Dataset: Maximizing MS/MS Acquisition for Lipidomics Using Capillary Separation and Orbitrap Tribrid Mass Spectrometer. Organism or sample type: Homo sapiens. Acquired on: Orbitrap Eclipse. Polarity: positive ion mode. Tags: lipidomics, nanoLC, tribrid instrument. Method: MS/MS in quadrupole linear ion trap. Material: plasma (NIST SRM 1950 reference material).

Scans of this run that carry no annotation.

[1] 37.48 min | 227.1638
ProductMz	Abund
54.970	100
83.066	47
73.001	17

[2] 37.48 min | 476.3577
ProductMz	Abund
239.059	100
225.018	90
299.040	89
369.105	81
221.088	81
295.097	80
149.029	59
167.004	47
381.321	29
227.029	15
313.073	15
280.980	14
73.062	14
354.955	12

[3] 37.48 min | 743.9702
ProductMz	Abund
538.935	100
620.825	66
511.739	48
412.677	45
454.861	43
496.875	35
183.965	29
525.893	27
427.794	24
469.899	17
484.059	16
384.775	13
413.159	12
271.050	11

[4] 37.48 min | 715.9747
ProductMz	Abund
510.873	100
426.830	88
384.788	87
468.930	71
578.922	60
514.805	55
605.977	49
542.971	48
483.786	39
399.680	30
441.684	24
357.048	16
495.694	14
400.757	14

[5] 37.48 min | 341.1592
ProductMz	Abund
99.083	100
91.085	80
73.008	75
54.901	20
324.956	18
56.983	14
85.096	11
95.112	10
81.084	7
97.117	6
269.107	5
109.007	5
83.074	5

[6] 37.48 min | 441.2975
ProductMz	Abund
99.066	100
352.091	37
158.934	6
381.281	6

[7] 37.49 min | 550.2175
ProductMz	Abund
384.724	100
426.854	52
468.826	33
356.773	31
510.923	14
240.004	9
240.918	9
223.088	8
227.037	8
239.161	8
221.972	7
383.750	6
241.934	5
371.039	5

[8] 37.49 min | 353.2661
ProductMz	Abund
99.068	100
100.009	65
233.063	22
82.981	20
71.034	17
56.943	17
97.114	16
111.072	15
95.076	15
107.099	13
85.104	13
229.927	13
68.999	12
121.133	12

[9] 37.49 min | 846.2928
ProductMz	Abund
239.140	100
184.092	79
225.091	48
369.156	46
221.066	40
241.127	31
223.149	26
355.181	25
282.989	25
299.886	23
301.209	23
240.011	22
167.073	22
227.004	22

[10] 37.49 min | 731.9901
ProductMz	Abund
184.062	100
426.682	24
510.934	19
578.919	18
542.627	15
716.015	13
537.679	12
592.067	11
572.052	11
563.991	10
496.026	10
606.205	10
581.942	10
483.726	9

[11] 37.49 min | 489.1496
ProductMz	Abund
104.993	100
411.132	76
123.001	57
400.862	40
419.016	35
393.039	29
119.100	20
471.289	14
119.995	12
241.094	12
373.201	12
376.907	12
167.117	11
454.205	10

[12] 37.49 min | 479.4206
ProductMz	Abund
141.987	100
227.102	41
240.038	33
149.017	30
297.127	20
223.073	19
371.151	18
56.927	17
228.000	17
372.251	16
240.804	16
298.217	16
371.941	15
298.921	15
